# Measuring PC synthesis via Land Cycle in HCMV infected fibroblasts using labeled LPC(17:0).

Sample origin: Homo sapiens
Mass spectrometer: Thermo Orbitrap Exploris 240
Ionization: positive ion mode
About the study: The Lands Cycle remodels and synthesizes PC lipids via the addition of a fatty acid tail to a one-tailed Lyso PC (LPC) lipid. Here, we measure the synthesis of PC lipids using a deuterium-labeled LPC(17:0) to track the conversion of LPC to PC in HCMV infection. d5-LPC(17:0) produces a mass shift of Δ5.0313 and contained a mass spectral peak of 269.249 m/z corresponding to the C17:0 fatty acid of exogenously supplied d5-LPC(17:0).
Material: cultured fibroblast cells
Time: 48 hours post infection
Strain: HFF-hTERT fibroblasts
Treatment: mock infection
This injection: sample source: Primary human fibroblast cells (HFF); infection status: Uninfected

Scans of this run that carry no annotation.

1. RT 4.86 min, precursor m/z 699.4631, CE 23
#ProductMz;Abundance [%]
184.0734;100
665.4573;44
185.0770;16
228.9654;13
254.0616;9
205.7554;8
613.2286;7

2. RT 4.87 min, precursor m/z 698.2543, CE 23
#ProductMz;Abundance [%]
184.0732;100
664.4539;59
537.3399;7
649.4287;6
341.1237;6
621.4338;5
550.3485;5
295.1030;5
639.3616;5
515.3684;4
222.0893;4
362.1831;3
434.0393;3
399.4036;3
228.9559;3

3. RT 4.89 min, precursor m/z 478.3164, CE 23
#ProductMz;Abundance [%]
105.9936;100
358.0599;99
228.9619;94
117.9806;85

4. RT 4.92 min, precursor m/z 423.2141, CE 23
#ProductMz;Abundance [%]
423.2139;100
305.8588;3
226.8410;3
120.8919;2
265.8988;2
50.9380;2
151.0653;2
85.9910;2
369.4448;2
182.0830;2

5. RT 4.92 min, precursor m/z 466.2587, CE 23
#ProductMz;Abundance [%]
296.8795;100
300.9204;92
105.8883;87

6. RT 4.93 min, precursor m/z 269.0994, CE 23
#ProductMz;Abundance [%]
269.0992;100
202.0773;5
160.8157;1
259.9503;1

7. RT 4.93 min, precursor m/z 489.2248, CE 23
#ProductMz;Abundance [%]
489.2251;100
228.9646;4
418.9940;3
425.1014;3
378.0960;2
343.1620;2
64.9161;2
220.1241;2
387.0274;2
260.8609;2
182.1850;2
271.1041;2
140.8725;2

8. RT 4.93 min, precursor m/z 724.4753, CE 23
#ProductMz;Abundance [%]
184.0733;100
690.4688;34
202.0782;25
563.3576;13
675.4399;7
647.4512;5
228.9631;5
136.0513;4
203.0818;4
638.0702;3
236.8195;3
589.6878;3
143.0445;3
627.3806;3
386.2489;3

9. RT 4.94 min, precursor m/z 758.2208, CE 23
#ProductMz;Abundance [%]
299.0616;100
429.0884;70
503.1072;58
415.0353;48
355.0702;45
359.0287;34
281.0508;34
221.0840;21
239.0949;19
149.0450;16
225.0430;15
341.0187;11
184.0738;10
167.0559;7
80.9479;7
228.9697;6
514.0480;6
454.3389;5
348.8190;5
100.9584;5
415.0626;4

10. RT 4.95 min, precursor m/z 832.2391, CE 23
#ProductMz;Abundance [%]
355.0699;100
299.0621;27
239.0953;25
281.0523;21
221.0843;18
429.0880;14
607.0860;10
415.0342;9
395.7481;9
184.0726;9
663.9077;8
167.9224;8
434.2210;8
195.2515;8
271.8373;8
600.1030;8
447.5144;7
113.9899;7
87.0692;7

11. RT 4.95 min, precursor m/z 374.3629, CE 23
#ProductMz;Abundance [%]
374.3623;100
326.3403;1

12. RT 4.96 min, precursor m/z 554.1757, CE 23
#ProductMz;Abundance [%]
164.0085;100
511.2813;86
494.7261;68
470.3562;66
140.9373;64
130.9503;60

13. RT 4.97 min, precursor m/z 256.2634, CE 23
#ProductMz;Abundance [%]
256.2632;100

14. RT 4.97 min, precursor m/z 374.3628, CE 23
#ProductMz;Abundance [%]
374.3610;100
228.9643;77
88.0848;64
79.0032;59
266.3212;59
137.1328;56
326.3417;56
156.9340;50

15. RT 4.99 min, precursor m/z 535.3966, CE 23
#ProductMz;Abundance [%]
535.3963;100
369.3006;1

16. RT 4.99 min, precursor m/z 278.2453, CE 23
#ProductMz;Abundance [%]
278.2453;100
156.8970;4
133.8346;4

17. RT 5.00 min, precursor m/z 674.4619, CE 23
#ProductMz;Abundance [%]
184.0732;100
89.0599;6
228.9606;4
475.0710;4
163.0749;4
287.1280;4
338.1314;4
86.9330;3
70.9355;3

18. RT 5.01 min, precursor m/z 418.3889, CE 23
#ProductMz;Abundance [%]
418.3901;100
363.1719;15
307.1104;5
262.9608;4
274.2979;3
70.8811;3
233.2560;3
261.7769;3
273.9896;3
298.2120;3
280.9867;2

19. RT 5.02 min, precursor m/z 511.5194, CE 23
#ProductMz;Abundance [%]
184.0732;100
202.0894;99
228.9641;90
175.1880;68
308.3705;67
90.9647;65
63.0873;55
66.9481;53

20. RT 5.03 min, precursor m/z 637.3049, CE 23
#ProductMz;Abundance [%]
581.2416;100
637.3038;72
525.1792;10
184.0732;3

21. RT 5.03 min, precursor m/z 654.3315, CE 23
#ProductMz;Abundance [%]
184.0735;100
498.9457;28
193.0132;27
398.7390;26

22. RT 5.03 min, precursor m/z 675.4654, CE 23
#ProductMz;Abundance [%]
184.0733;100
434.2437;3
616.5748;3
145.8973;3
83.9058;2
178.9570;2

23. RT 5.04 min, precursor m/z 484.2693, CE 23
#ProductMz;Abundance [%]
484.2754;100
202.0894;16
202.0659;16
228.9668;13
165.0379;12
133.1637;11
82.9789;10
116.1353;10
165.0529;10
130.1000;9
109.0967;9

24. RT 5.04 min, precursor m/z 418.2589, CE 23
#ProductMz;Abundance [%]
363.1722;100
312.1060;75
111.9524;69
216.0601;64
414.7606;61

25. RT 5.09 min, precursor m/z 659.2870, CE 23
#ProductMz;Abundance [%]
659.2861;100
597.8265;3
202.7831;3
254.0661;3
345.7326;3
335.1199;2

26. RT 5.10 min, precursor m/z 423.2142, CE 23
#ProductMz;Abundance [%]
423.2138;100
350.9108;2
151.1121;2
203.9041;2

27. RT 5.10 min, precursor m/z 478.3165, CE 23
#ProductMz;Abundance [%]
54.9044;100
433.9517;87
349.0202;83
83.9522;83

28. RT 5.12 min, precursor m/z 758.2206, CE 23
#ProductMz;Abundance [%]
299.0615;100
503.1068;63
429.0881;62
355.0698;53
415.0367;41
281.0512;37
359.0281;35
221.0844;20
239.0948;17
225.0431;16
341.0176;12
184.0740;10
149.0452;8
167.0558;8
228.9717;6
758.2198;6
401.2466;5
295.1036;5
475.5276;5
369.1230;5
334.8041;5
171.9675;4
429.1226;4
168.8625;4
392.3951;4
237.2396;4
135.0252;4
475.7897;4

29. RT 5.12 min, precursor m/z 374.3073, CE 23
#ProductMz;Abundance [%]
326.3424;100

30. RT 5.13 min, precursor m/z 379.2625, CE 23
#ProductMz;Abundance [%]
379.2621;100
171.8013;1
69.0760;1
83.9720;1
99.0387;1

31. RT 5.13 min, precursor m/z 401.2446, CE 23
#ProductMz;Abundance [%]
401.2446;100
145.0472;1
239.2371;1
71.0857;1
83.0855;1
211.8067;1
295.1259;1
154.9570;1
62.0217;1
178.2005;1

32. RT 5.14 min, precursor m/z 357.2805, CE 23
#ProductMz;Abundance [%]
357.2807;100
101.0405;30
239.2375;24
202.0894;15
71.0856;13
57.0698;12
95.0858;11
83.0857;11
287.0074;11
339.3444;10
123.1169;10
109.1007;9
85.1012;8

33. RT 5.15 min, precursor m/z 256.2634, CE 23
#ProductMz;Abundance [%]
256.2631;100

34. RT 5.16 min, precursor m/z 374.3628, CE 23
#ProductMz;Abundance [%]
374.3627;100

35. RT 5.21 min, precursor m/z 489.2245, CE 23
#ProductMz;Abundance [%]
489.2249;100
88.9781;13
447.2220;3
400.9894;2
433.1494;2
115.9489;2

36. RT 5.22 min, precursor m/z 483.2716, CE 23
#ProductMz;Abundance [%]
428.2884;100
407.2031;80
55.0586;80
177.7827;74
56.0762;71

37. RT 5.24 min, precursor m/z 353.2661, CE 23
#ProductMz;Abundance [%]
353.2660;100

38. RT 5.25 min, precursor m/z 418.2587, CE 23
#ProductMz;Abundance [%]
73.9009;100
69.9117;98
69.9861;98
66.0387;92
110.1443;90
162.1624;89
51.9626;87
66.0918;82

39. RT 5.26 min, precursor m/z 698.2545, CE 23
#ProductMz;Abundance [%]
184.0733;100
595.1962;34
639.3651;34
314.3619;22
339.3332;20
621.8956;19

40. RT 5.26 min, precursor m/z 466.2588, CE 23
#ProductMz;Abundance [%]
312.3257;100
448.3188;99
462.1725;69
134.8558;69
69.9703;66
405.4482;64
380.2183;64
372.2103;59
79.0657;57
